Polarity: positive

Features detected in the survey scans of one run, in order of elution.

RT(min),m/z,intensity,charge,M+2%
15.63,662.651,2.5e1,-,-
15.63,101.509,2.2e1,-,-
15.63,605.591,2.1e1,-,-
15.63,558.509,1.9e1,-,-
15.63,675.653,1.5e1,-,-
15.63,113.518,1.2e1,-,-
15.64,602.571,4.3e1,-,-
15.64,636.644,4.1e1,-,-
15.64,453.791,3.4e1,-,-
15.64,526.529,3.3e1,-,-
15.64,660.639,3.2e1,-,-
15.64,656.617,2.5e1,-,-
15.64,609.619,2.5e1,-,-
15.64,520.493,2.4e1,-,-
15.64,471.331,2.4e1,-,-
15.64,163.995,2.2e1,-,-
15.64,284.913,2.2e1,-,-
15.64,570.592,1.8e1,-,-
15.64,215.128,1.7e1,-,-
15.64,407.331,1.6e1,-,-
15.64,300.907,1.4e1,-,-
15.64,223.988,4.7e1,-,-
15.64,548.519,4.4e1,-,-
15.64,621.619,3.2e1,-,-
15.64,553.556,2.8e1,-,-
15.64,572.507,2.6e1,-,-
15.64,112.084,1.1e1,-,-
15.64,170.098,1.1e1,-,-
15.65,590.572,5.1e1,-,-
15.65,145.959,4.0e1,-,-
15.65,496.479,3.5e1,1,-
15.65,103.957,1.6e1,-,-
15.65,530.475,1.0e1,-,-
15.66,635.625,2.4e1,-,-
15.66,715.197,2.2e1,-,-
15.66,523.510,2.0e1,-,-
15.66,114.017,1.9e1,-,-
15.66,535.499,1.7e1,-,-
15.66,478.434,1.6e1,-,-
15.66,598.630,1.4e1,-,-
15.66,568.448,1.2e1,-,-
15.67,243.889,3.8e1,-,-
15.67,577.557,2.7e1,-,-
15.67,586.540,2.7e1,1,-
15.67,661.458,2.1e1,-,-
15.67,600.557,2.0e1,-,-
15.67,515.357,1.9e1,-,-
15.67,470.471,1.8e1,-,-
15.67,654.591,1.4e1,-,-
15.67,185.114,1.2e1,-,-
15.67,714.687,1.0e1,-,-
15.68,618.590,4.3e1,-,-
15.68,508.485,2.8e1,-,-
15.68,117.961,1.4e1,-,-
15.68,626.561,1.4e1,-,-
15.68,514.526,1.3e1,-,-
15.68,615.561,1.1e1,-,-
15.68,313.914,1.1e1,-,-
15.69,524.519,3.8e1,-,-
15.69,241.887,3.7e1,-,-
15.69,101.009,2.9e1,-,-
15.69,525.517,2.4e1,-,-
15.69,229.143,1.4e1,-,-
15.69,186.981,5.1e1,-,-
15.69,622.624,4.2e1,-,-
15.69,676.669,3.1e1,-,-
15.69,492.445,2.3e1,-,-
15.70,338.345,4.2e1,-,-
15.70,560.520,4.0e1,-,-
15.70,537.530,3.1e1,-,-
15.70,574.401,1.3e1,-,-
15.70,928.229,1.2e1,-,-
15.70,101.968,1.1e1,-,-
15.71,338.340,5.0e1,1,-
15.71,510.504,4.2e1,-,-
15.71,702.699,2.7e1,-,-
15.71,672.644,2.3e1,-,-
15.71,621.612,2.2e1,-,-
15.71,407.339,2.2e1,-,-
15.71,651.659,1.8e1,-,-
15.71,665.680,1.7e1,-,-
15.72,662.662,3.8e1,-,-
15.72,494.467,3.0e1,-,-
15.72,427.302,2.6e1,-,-
15.72,532.473,2.0e1,-,-
15.72,480.445,1.8e1,-,-
15.72,287.893,1.6e1,-,-
15.72,700.668,1.6e1,-,-
15.72,224.994,1.3e1,-,-
15.72,668.600,1.0e1,-,-
15.73,534.507,4.2e1,-,-
15.73,610.630,3.3e1,1,-
15.73,644.610,3.0e1,1,-
15.73,688.671,2.7e1,-,-
15.73,617.420,2.6e1,-,-
15.73,158.962,2.5e1,-,-
15.73,542.556,2.3e1,-,-
15.73,628.583,2.3e1,-,-
15.73,673.657,1.9e1,-,-
15.73,136.027,1.5e1,-,-
15.73,691.685,1.5e1,-,-
15.74,554.564,5.2e1,-,-
15.74,680.701,1.7e1,-,-
15.74,470.479,1.5e1,-,-
15.74,513.521,1.3e1,-,-
15.74,102.127,1.3e1,-,-
15.75,622.637,4.5e1,-,-
15.75,646.627,3.8e1,1,-
15.75,574.535,3.6e1,-,-
15.75,549.516,2.5e1,-,-
15.75,672.650,2.3e1,-,-
15.75,666.685,2.3e1,-,-
15.75,625.655,2.0e1,-,-
15.75,504.449,1.8e1,-,-
15.75,596.612,4.1e1,-,-
15.75,145.960,3.6e1,-,-
15.75,565.555,3.0e1,-,-
15.75,163.991,3.0e1,-,-
15.75,441.306,1.9e1,-,-
15.75,687.663,1.5e1,-,-
15.75,715.693,1.2e1,-,-
15.76,562.529,4.7e1,-,-
15.76,304.895,1.0e1,-,-
15.77,588.552,4.4e1,-,-
15.77,507.269,3.5e1,-,-
15.77,140.965,3.0e1,-,-
15.77,577.549,2.6e1,-,-
15.77,525.525,2.6e1,-,-
15.77,674.657,2.4e1,-,-
15.77,101.010,1.9e1,-,-
15.77,640.571,1.6e1,-,-
15.77,286.910,1.4e1,-,-
15.77,142.959,1.3e1,-,-
15.78,534.500,3.9e1,-,-
15.78,579.565,3.4e1,-,-
15.78,658.634,3.1e1,-,-
15.78,563.539,2.3e1,-,-
15.78,589.547,2.1e1,-,-
15.78,558.517,2.0e1,-,-
15.78,112.085,1.4e1,-,-
15.78,575.399,1.4e1,-,-
15.78,129.988,1.1e1,-,-
15.79,548.518,4.7e1,-,-
15.79,650.656,3.9e1,-,-
15.79,568.454,3.1e1,-,-
15.79,142.992,2.6e1,-,-
15.79,224.988,1.1e1,-,-
15.80,524.512,4.5e1,-,-
15.80,526.538,4.1e1,-,-
15.80,638.646,3.5e1,-,-
15.80,511.519,1.4e1,-,-
15.80,660.642,3.9e1,-,-
15.80,593.587,3.6e1,-,-
15.80,581.592,3.4e1,-,-
15.80,623.626,3.1e1,-,-
15.80,243.885,2.7e1,-,-
15.80,678.677,2.3e1,-,-
15.80,514.534,2.2e1,-,-
15.80,471.332,2.1e1,-,-
15.80,284.912,2.1e1,-,-
15.80,313.274,1.7e1,-,-
15.80,694.673,1.5e1,-,-
15.80,544.490,1.4e1,-,-
15.81,567.573,3.6e1,-,-
15.81,512.517,3.5e1,-,-
15.81,546.506,3.0e1,-,-
15.81,586.543,3.0e1,-,-
15.81,651.666,2.1e1,-,-
15.82,223.992,4.8e1,-,-
15.82,485.351,4.6e1,1,-
15.82,688.677,2.3e1,-,-
15.82,245.877,1.8e1,-,-
15.82,518.476,1.6e1,-,-
15.83,393.223,4.6e1,-,-
15.83,529.382,3.9e1,-,-
15.83,565.564,3.7e1,-,-
15.83,600.546,3.1e1,-,-
15.83,591.569,2.9e1,-,-
15.83,537.519,2.4e1,-,-
15.83,583.589,2.1e1,-,-
15.83,621.435,1.9e1,-,-
15.83,466.438,1.9e1,-,-
15.83,523.495,1.6e1,-,-
15.83,497.492,1.5e1,-,-
15.83,495.477,1.4e1,-,-
15.84,529.373,4.3e1,1,-
15.84,616.578,4.2e1,-,-
15.84,630.603,3.9e1,-,-
15.84,542.565,2.2e1,-,-
15.84,524.421,2.2e1,-,-
15.84,528.540,2.1e1,-,-
15.84,470.473,1.7e1,-,-
15.84,492.451,1.3e1,-,-
15.84,100.961,1.2e1,-,-
15.85,540.554,5.2e1,-,-
15.85,622.628,4.8e1,-,-
15.85,520.497,3.3e1,-,-
15.85,614.576,3.2e1,-,-
15.85,595.600,3.2e1,-,-
15.85,165.992,2.6e1,-,-
